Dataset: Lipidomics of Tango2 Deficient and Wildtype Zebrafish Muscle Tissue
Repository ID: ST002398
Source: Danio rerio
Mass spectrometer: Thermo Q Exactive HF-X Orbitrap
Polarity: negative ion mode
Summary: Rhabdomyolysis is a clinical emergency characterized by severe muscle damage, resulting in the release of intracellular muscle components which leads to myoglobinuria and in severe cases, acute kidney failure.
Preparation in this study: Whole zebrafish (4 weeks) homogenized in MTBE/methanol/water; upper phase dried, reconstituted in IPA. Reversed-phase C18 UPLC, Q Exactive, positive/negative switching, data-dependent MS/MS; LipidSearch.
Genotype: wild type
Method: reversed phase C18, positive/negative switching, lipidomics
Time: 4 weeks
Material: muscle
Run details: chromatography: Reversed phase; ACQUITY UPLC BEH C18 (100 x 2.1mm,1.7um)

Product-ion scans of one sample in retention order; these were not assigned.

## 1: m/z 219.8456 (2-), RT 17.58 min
125.8722|0.007,129.8667|0.027,143.8981|0.017,158.8854|0.016,159.8943|0.032,160.8416|0.182,160.8915|0.009,161.8565|0.007,177.9027|0.005,184.8759|0.012,187.8883|0.010,201.8347|0.018,202.8868|0.015,215.7601|0.009,215.7859|0.026,215.8459|0.005,219.8456|1.000

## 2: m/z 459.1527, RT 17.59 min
245.0910|1.000,438.9898|0.023,459.1513|0.275

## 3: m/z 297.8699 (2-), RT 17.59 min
60.7596|0.026,112.9850|0.041,125.8725|0.026,215.9481|0.139,219.8455|0.399,228.9030|0.045,242.9191|0.037,246.8691|0.210,260.8847|0.286,260.9127|0.021,261.8929|1.000,297.8707|0.033

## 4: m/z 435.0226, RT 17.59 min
162.8393|0.006,215.9222|0.014,215.9484|0.035,228.8919|0.005,301.7023|0.005,327.0039|0.021,347.0104|0.018,367.0193|0.006,374.9880|0.009,395.0028|0.007,415.0221|0.022,435.0235|1.000

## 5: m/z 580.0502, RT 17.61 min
301.6989|0.007,367.0359|0.092,448.8374|0.008,491.0469|0.013,559.0366|0.020,560.0443|0.018,580.0504|1.000

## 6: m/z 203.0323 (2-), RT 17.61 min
99.9250|0.038,123.8773|0.041,159.0423|1.000,159.8936|0.022,160.0457|0.032,160.8922|0.862,161.8936|0.226,166.8327|0.070,182.9872|0.030,203.0323|0.346,218.1376|0.022,221.8426|0.031

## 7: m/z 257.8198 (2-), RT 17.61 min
219.1183|0.024,219.8456|0.467,221.8426|1.000,257.8193|0.030

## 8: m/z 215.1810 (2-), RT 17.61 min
60.5830|0.023,99.9247|0.021,116.9949|0.022,122.8939|0.025,125.8725|1.000,126.8803|0.082,128.9949|0.041,153.1281|0.028,157.8626|0.238,159.0429|0.031,164.9960|0.023,166.9933|0.091,170.8705|0.051,182.8598|0.335,194.9873|0.177,195.0065|0.036,219.0995|0.061

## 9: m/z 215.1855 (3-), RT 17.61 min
60.5837|0.021,125.8724|1.000,126.8804|0.033,157.8626|0.252,159.0420|0.021,166.9927|0.058,170.8704|0.034,171.1021|0.023,182.8591|0.321,194.9875|0.122,195.0064|0.025,219.1044|0.059

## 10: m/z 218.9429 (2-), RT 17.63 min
129.8666|0.180,132.9898|0.140,142.8975|0.227,143.8981|0.136,157.8849|0.183,158.8938|0.283,159.8930|0.227,160.8418|1.000,170.9872|0.184,174.9899|0.633,175.0372|0.120,178.9928|0.201,186.8877|0.114,187.8886|0.111,190.9920|0.171,198.9812|0.307,199.0004|0.291,201.8347|0.109

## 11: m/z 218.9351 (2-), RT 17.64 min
60.9396|0.113,129.8663|0.154,132.9900|0.153,142.8979|0.181,143.8980|0.094,157.8846|0.150,158.8944|0.268,159.8931|0.212,160.8418|1.000,170.9873|0.214,174.9892|0.542,175.0365|0.121,178.9927|0.165,186.8879|0.093,190.9933|0.118,198.9812|0.280,199.0005|0.259,201.8346|0.154

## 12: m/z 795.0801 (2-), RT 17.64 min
56.7974|0.246,57.5397|0.264,60.8522|0.244,60.9447|0.716,84.4695|0.294,119.3780|0.266,120.1515|0.308,144.4170|0.256,149.9469|0.260,198.4858|0.269,210.5675|0.259,213.0141|0.284,264.8093|0.293,301.6489|0.332,316.3887|0.246,538.4753|0.265,708.7302|0.870,795.0766|1.000

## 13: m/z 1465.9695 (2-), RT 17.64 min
119.2257|0.136,177.9631|0.130,217.3043|1.000,286.5825|0.154,301.6638|0.193

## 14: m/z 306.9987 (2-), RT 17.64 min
60.6512|0.021,60.6541|0.030,72.3103|0.020,77.4359|0.019,96.9593|0.044,152.9968|0.026,175.3293|0.018,217.2742|0.049,217.2997|0.107,240.9908|0.035,246.9994|0.039,248.8275|0.039,261.8945|0.020,266.7775|0.020,266.9882|0.083,278.9885|0.027,286.9924|0.260,307.0001|1.000

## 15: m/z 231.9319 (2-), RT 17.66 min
84.9378|0.224,99.9249|0.847,100.9327|0.346,113.9407|0.104,115.9199|0.575,116.9277|0.486,127.8695|0.340,129.9357|0.284,142.9436|0.251,143.9515|0.456,144.9229|0.219,147.9464|0.138,157.9310|0.080,159.8605|0.088,175.9416|1.000,186.9341|0.437,187.9418|0.579,218.9244|0.122

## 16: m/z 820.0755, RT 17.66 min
60.9400|0.392,329.0457|0.141,336.4033|0.135,553.6967|0.137,623.9839|0.153,701.7835|0.293,820.0798|1.000

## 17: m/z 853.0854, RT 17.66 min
63.9638|0.128,155.8310|0.141,213.0146|0.183,218.1529|0.290,218.1789|0.569,853.0943|1.000

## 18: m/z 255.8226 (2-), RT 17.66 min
112.9848|0.037,217.8500|0.021,219.8455|1.000

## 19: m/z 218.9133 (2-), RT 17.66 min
127.8697|0.137,129.8669|0.262,132.9902|0.186,142.8979|0.222,157.8852|0.160,158.8937|0.393,159.8936|0.248,160.8418|1.000,170.9873|0.278,174.9897|0.847,175.0377|0.188,178.9929|0.276,186.8883|0.189,187.8887|0.129,190.9922|0.147,198.9827|0.367,198.9992|0.316,201.8349|0.234

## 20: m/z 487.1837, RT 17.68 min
60.9405|0.036,60.9437|0.087,73.0397|0.792,85.0398|0.088,94.9155|0.035,116.9022|0.032,173.0581|0.086,215.0463|0.356,215.0727|0.163,259.1067|1.000,382.7052|0.035,466.9919|0.049,487.1829|0.726

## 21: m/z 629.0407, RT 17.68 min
128.0387|0.016,150.1067|0.017,177.0515|0.013,219.1004|0.070,237.0498|0.017,609.0319|0.020,629.0397|1.000

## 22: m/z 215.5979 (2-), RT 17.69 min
125.8725|1.000,126.8804|0.082,157.8626|0.257,166.9929|0.028,170.8711|0.032,182.8597|0.087,194.9892|0.048,219.1124|0.025

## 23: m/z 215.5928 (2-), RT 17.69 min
99.9247|0.023,122.8934|0.028,125.8724|1.000,126.8802|0.075,153.1278|0.025,157.8626|0.279,159.0424|0.020,166.9921|0.045,170.8706|0.042,182.8597|0.092,194.9873|0.063,201.8658|0.023,219.1006|0.055

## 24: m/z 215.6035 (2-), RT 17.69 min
125.8725|1.000,126.8804|0.081,157.8626|0.270,166.9924|0.029,170.8705|0.038,182.8596|0.086,194.9872|0.058,219.0732|0.023,219.0990|0.020

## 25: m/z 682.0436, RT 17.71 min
60.9377|0.051,60.9408|0.037,92.9951|0.023,124.9201|0.023,143.0106|0.160,213.0145|0.307,229.0090|0.053,239.0109|0.031,453.0340|1.000,616.6462|0.026,634.7803|0.024,645.8962|0.026,649.0438|0.025,650.0502|0.097,682.0442|0.672

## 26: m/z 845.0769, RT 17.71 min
60.9386|1.000,76.9314|0.376,278.8338|0.392,320.9611|0.427,579.0602|0.380,683.8929|0.399,701.8114|0.487,845.0709|0.795

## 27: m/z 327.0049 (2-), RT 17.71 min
52.7406|0.019,94.6382|0.023,117.9362|0.021,119.2631|0.024,144.4937|0.021,184.0167|0.021,218.0469|0.106,266.9851|0.025,286.9901|0.094,301.6105|0.020,306.9986|0.241,327.0055|1.000

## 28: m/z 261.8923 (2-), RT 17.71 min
99.9249|0.084,153.8683|0.093,160.8416|0.542,184.8760|0.056,202.8871|0.077,210.8914|0.114,218.0367|0.098,219.8456|1.000,220.8533|0.068,223.8394|0.220,224.9083|0.079,225.7981|0.063,225.8355|0.028,228.9030|0.205,242.9186|0.159,243.8101|0.078,246.8691|0.377,261.8930|0.485

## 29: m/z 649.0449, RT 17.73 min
51.0038|0.010,55.0482|0.012,60.9354|0.027,60.9385|0.018,181.8921|0.011,213.0151|0.024,301.7041|0.027,327.0049|0.017,347.0104|0.018,367.0172|0.022,387.0228|0.020,435.0234|0.194,580.0519|0.032,606.6274|0.012,629.0385|0.035,649.0461|1.000

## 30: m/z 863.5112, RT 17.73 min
94.9018|0.343,213.0152|1.000,218.9152|0.804,218.9401|0.898,260.2411|0.329,286.9084|0.435,421.0147|0.364

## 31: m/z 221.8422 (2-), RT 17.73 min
99.9245|0.007,118.8988|0.009,121.0287|0.008,145.8983|0.014,154.9916|0.008,160.8858|0.013,161.8945|0.024,162.8386|0.182,162.8919|0.010,176.8371|0.017,176.9045|0.007,177.0348|0.008,186.8728|0.009,189.8893|0.010,203.8317|0.019,204.8828|0.012,218.7135|0.017,221.8425|1.000

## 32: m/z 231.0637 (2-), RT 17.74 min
84.9375|0.115,99.9249|0.439,100.9327|0.201,115.9199|0.302,116.9279|0.255,127.8697|0.256,129.9358|0.163,142.9439|0.165,143.9513|0.258,144.9230|0.092,159.0422|0.424,167.0675|0.273,175.9414|0.539,186.9341|0.255,187.9415|0.291,190.9933|0.131,211.0007|0.151,231.0640|1.000

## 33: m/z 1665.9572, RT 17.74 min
129.0225|0.251,130.2331|0.235,230.5565|0.254,301.7085|1.000,712.2836|0.960,846.8619|0.263

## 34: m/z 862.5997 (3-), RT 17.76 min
215.9624|0.219,215.9877|1.000,301.7041|0.229

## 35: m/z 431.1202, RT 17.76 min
57.0086|0.031,99.9246|0.028,133.0304|0.022,143.0497|0.062,150.9600|0.028,169.8121|0.031,171.0564|0.071,173.0578|0.422,175.0437|0.037,187.0988|0.033,199.0376|0.638,219.0144|0.115,231.0103|0.048,231.0752|1.000,390.9942|0.081,411.0042|0.118,428.7727|0.026,431.1164|0.170

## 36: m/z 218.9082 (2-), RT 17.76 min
60.9367|0.119,127.8693|0.173,129.8663|0.230,142.8971|0.285,143.8981|0.153,157.8843|0.164,158.8936|0.392,159.8931|0.190,160.8417|1.000,170.9870|0.233,174.9895|0.783,175.0365|0.139,178.9926|0.264,186.8880|0.192,190.9930|0.157,198.9814|0.315,199.0001|0.360,201.8344|0.397

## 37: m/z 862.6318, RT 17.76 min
187.8139|0.309,213.0150|1.000,250.1363|0.313,362.7095|0.387,667.9494|0.356

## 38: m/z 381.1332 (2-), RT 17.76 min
60.7098|0.037,60.7128|0.034,61.5445|0.021,96.9590|0.026,99.0873|0.024,130.9913|0.025,139.1632|0.026,154.0527|0.088,208.0755|0.123,216.3992|0.156,216.4253|0.040,240.0655|0.097,244.3263|0.020,244.3553|0.022,300.9877|0.028,340.9888|0.089,360.9981|0.051,381.1341|1.000

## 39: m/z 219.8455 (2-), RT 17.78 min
129.8667|0.026,143.8981|0.018,158.8854|0.013,159.8937|0.026,160.8416|0.102,160.8922|0.007,161.8564|0.006,184.8770|0.014,187.8889|0.009,201.8344|0.020,201.8645|0.006,202.8870|0.021,215.7823|0.026,215.8466|0.008,219.8455|1.000,237.8562|0.005

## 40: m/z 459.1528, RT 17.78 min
215.9375|0.136,215.9639|0.047,245.0909|1.000,424.9687|0.021,459.1524|0.243

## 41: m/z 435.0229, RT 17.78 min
152.9945|0.005,191.8491|0.005,327.0060|0.028,347.0105|0.023,395.0008|0.009,415.0194|0.021,435.0235|1.000

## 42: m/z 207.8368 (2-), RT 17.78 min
125.8724|0.543,127.8695|1.000,157.8625|0.129,159.8596|0.251,161.8846|0.043,162.8386|0.427,163.8465|0.420,176.8583|0.063,207.8374|0.051,215.3460|0.096

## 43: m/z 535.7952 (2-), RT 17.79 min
60.8441|0.154,60.8477|0.147,68.6967|0.070,99.9248|0.138,187.9418|0.082,189.8641|0.079,199.8511|0.130,201.8668|0.083,210.0962|0.068,215.3390|1.000,242.9174|0.080,285.8016|0.079,321.8733|0.080,329.7885|0.478,351.8312|0.093,382.4056|0.073,403.7886|0.160,405.8058|0.114

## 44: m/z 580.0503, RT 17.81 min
50.0385|0.006,52.0701|0.007,183.9913|0.007,218.1262|0.041,315.2998|0.008,367.0362|0.089,432.7677|0.006,491.0436|0.010,511.0606|0.008,559.0340|0.016,560.0483|0.023,580.0501|1.000

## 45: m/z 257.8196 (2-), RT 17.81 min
219.1148|0.021,219.8455|0.465,221.8425|1.000,257.8193|0.024

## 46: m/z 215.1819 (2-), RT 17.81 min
99.9251|0.020,122.8936|0.030,125.8725|1.000,126.8804|0.068,128.9953|0.023,153.1281|0.023,157.8626|0.277,159.0422|0.028,166.9931|0.042,170.8707|0.028,182.8592|0.330,194.9875|0.091,195.0079|0.024,219.1030|0.024,219.1280|0.022

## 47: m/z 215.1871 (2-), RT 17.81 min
116.9945|0.022,122.8933|0.033,125.8724|1.000,126.8800|0.060,128.9954|0.035,153.1281|0.030,157.8625|0.253,159.0422|0.036,166.9925|0.050,170.8707|0.041,182.8598|0.331,194.9872|0.093,195.0062|0.027,219.0932|0.026,219.1193|0.038

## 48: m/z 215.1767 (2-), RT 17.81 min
122.8932|0.026,125.8724|1.000,126.8805|0.066,128.9949|0.029,157.8625|0.261,159.0426|0.035,166.9922|0.059,170.8703|0.041,182.8593|0.306,194.9871|0.098,195.0061|0.024,219.0870|0.031,219.1122|0.022

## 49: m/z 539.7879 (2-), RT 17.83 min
57.6389|0.146,60.9433|0.230,60.9461|0.227,66.0255|0.146,102.9478|0.373,118.9429|0.222,146.9381|1.000,174.8786|0.295,187.9416|0.383,190.9284|0.385,218.8687|0.317,236.8801|0.320,261.1001|0.181,280.4115|0.169,280.8694|0.426,352.8542|0.214,520.0215|0.179,537.5070|0.164

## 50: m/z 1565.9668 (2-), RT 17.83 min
142.9901|0.265,148.2756|0.205,185.9791|0.203,219.1079|1.000,406.3624|0.286,605.7448|0.210,687.9792|0.258,1134.0557|0.246,1258.4476|0.307,1589.6963|0.257

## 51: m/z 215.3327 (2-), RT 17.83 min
122.8934|0.033,125.8725|1.000,126.8803|0.074,157.8625|0.273,166.9925|0.041,170.8698|0.038,182.8594|0.241,194.9870|0.048,219.1204|0.023

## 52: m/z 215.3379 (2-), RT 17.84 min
122.8934|0.028,125.8725|1.000,126.8801|0.080,157.8626|0.279,159.0412|0.023,166.9922|0.053,170.8703|0.042,182.8597|0.214,194.9874|0.075,219.1035|0.053

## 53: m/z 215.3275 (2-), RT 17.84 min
122.8934|0.025,125.8725|1.000,126.8805|0.077,157.8626|0.278,159.0424|0.025,166.9925|0.041,170.8704|0.035,182.8590|0.226,194.9879|0.067,219.1003|0.039

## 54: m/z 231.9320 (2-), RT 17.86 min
84.9378|0.196,99.9249|0.884,100.9328|0.314,113.9407|0.074,115.9199|0.585,116.9277|0.525,127.8695|0.376,129.9356|0.310,142.9436|0.298,143.9514|0.443,144.9226|0.237,147.9465|0.153,157.9311|0.100,159.8593|0.115,175.9415|1.000,186.9340|0.484,187.9417|0.612,218.9239|0.116

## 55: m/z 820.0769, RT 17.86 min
218.1631|0.917,516.4615|0.177,552.9692|0.139,601.6255|0.165,820.0789|1.000

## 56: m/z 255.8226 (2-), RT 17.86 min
112.9846|0.029,219.8455|1.000,255.8227|0.021

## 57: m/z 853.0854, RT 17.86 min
60.3064|0.173,60.5753|0.200,69.3276|0.199,93.4693|0.197,100.4356|0.182,113.2534|0.171,148.3148|0.188,213.0132|0.285,219.3721|0.835,464.2469|0.190,853.0867|1.000

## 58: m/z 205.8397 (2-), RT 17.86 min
125.8725|1.000,157.8626|0.242,160.8417|0.268,161.8495|0.270,162.8925|0.022,174.8604|0.036,205.8407|0.037

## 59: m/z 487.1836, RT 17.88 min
60.9395|0.027,60.9427|0.073,66.0665|0.027,73.0397|0.684,85.0399|0.096,112.8841|0.026,173.0585|0.077,215.0480|0.349,215.0740|0.101,258.7098|0.028,259.1068|1.000,301.1166|0.052,338.8678|0.028,381.2310|0.026,397.6547|0.026,406.9963|0.028,447.0043|0.036,487.1841|0.887

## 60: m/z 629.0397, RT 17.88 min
219.0996|0.070,380.1541|0.013,609.0336|0.025,629.0398|1.000

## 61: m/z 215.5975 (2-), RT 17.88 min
122.8933|0.022,125.8725|1.000,126.8803|0.067,157.8626|0.234,166.9925|0.021,170.8707|0.029,182.8591|0.070,194.9874|0.030,219.1100|0.028

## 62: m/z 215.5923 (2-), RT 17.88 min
122.8935|0.024,125.8725|1.000,126.8804|0.075,157.8626|0.301,166.9924|0.022,170.8703|0.046,182.8592|0.061,194.9876|0.029,219.0775|0.022

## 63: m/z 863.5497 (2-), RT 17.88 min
60.0387|0.284,60.9335|0.450,62.5798|0.238,63.0632|0.256,70.4685|0.254,74.0395|0.257,79.9469|0.238,159.3467|0.317,213.0139|1.000,538.4644|0.320,701.5648|0.558

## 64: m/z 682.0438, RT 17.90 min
53.0399|0.032,60.9393|0.072,143.0107|0.151,160.0112|0.028,165.1525|0.029,213.0146|0.403,229.0095|0.056,239.0130|0.051,301.7083|0.071,453.0337|1.000,650.0531|0.119,682.0438|0.438

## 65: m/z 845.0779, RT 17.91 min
126.9671|0.242,165.8951|0.241,218.0352|1.000,218.0609|0.550,359.8162|0.309,809.4347|0.267,845.0756|0.870

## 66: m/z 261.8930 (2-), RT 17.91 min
99.9246|0.053,153.8678|0.059,160.8416|0.412,184.8763|0.049,202.8870|0.080,210.8926|0.117,219.4678|0.053,219.8455|1.000,220.8542|0.078,223.8393|0.342,224.9080|0.077,225.7991|0.073,225.8367|0.041,228.9027|0.207,242.9189|0.191,243.8096|0.052,246.8693|0.404,261.8929|0.579

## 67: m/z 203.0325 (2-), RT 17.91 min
99.9249|0.040,123.8769|0.044,143.8642|0.026,159.0422|1.000,160.0459|0.029,160.8922|0.323,161.8935|0.076,166.8328|0.067,182.9874|0.021,203.0324|0.334,217.9980|0.023,221.8426|0.052

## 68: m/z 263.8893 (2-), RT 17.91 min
99.9249|0.084,155.8655|0.070,162.8386|0.634,184.8766|0.046,203.8325|0.042,210.8925|0.045,212.8892|0.069,217.9923|0.127,221.8425|1.000,222.8512|0.087,224.9090|0.047,227.7952|0.042,228.9034|0.106,230.9001|0.106,242.9186|0.099,244.9165|0.110,248.8662|0.401,263.8902|0.511

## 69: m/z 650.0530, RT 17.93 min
59.0200|0.031,60.9338|0.039,60.9371|0.052,213.0149|0.229,301.7040|0.078,328.0133|0.045,347.0211|0.037,367.0284|0.041,375.8249|0.033,435.0240|0.122,436.0271|0.072,604.1775|0.035,634.6506|0.033,648.4612|0.033,650.0507|1.000

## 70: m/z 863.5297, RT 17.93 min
121.1611|0.200,213.0142|0.475,219.0038|1.000,367.0191|0.234,494.2486|0.251

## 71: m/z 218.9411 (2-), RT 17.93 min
61.9873|0.120,127.8693|0.143,129.8663|0.321,142.8977|0.205,143.8981|0.119,157.8845|0.163,158.8923|0.199,159.8934|0.230,160.8417|1.000,170.9871|0.146,174.9894|0.656,175.0369|0.160,178.9925|0.176,184.8758|0.132,198.9818|0.270,198.9993|0.270,201.8348|0.479,202.8867|0.199

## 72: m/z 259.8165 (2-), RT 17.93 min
217.8502|0.033,221.8424|1.000,223.8394|0.596,259.8171|0.043

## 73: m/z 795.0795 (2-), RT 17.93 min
55.6959|0.274,60.9331|0.578,60.9365|0.668,123.4914|0.265,184.2071|0.290,301.6552|0.741,518.3267|0.330,702.1411|0.761,731.7686|0.338,795.0855|1.000

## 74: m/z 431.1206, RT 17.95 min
60.9464|0.036,143.0491|0.036,160.8424|0.041,171.0560|0.074,173.0581|0.468,199.0375|0.625,215.9221|0.032,215.9529|0.145,215.9896|0.091,231.0094|0.061,231.0752|1.000,390.9986|0.045,411.0053|0.115,431.1172|0.196
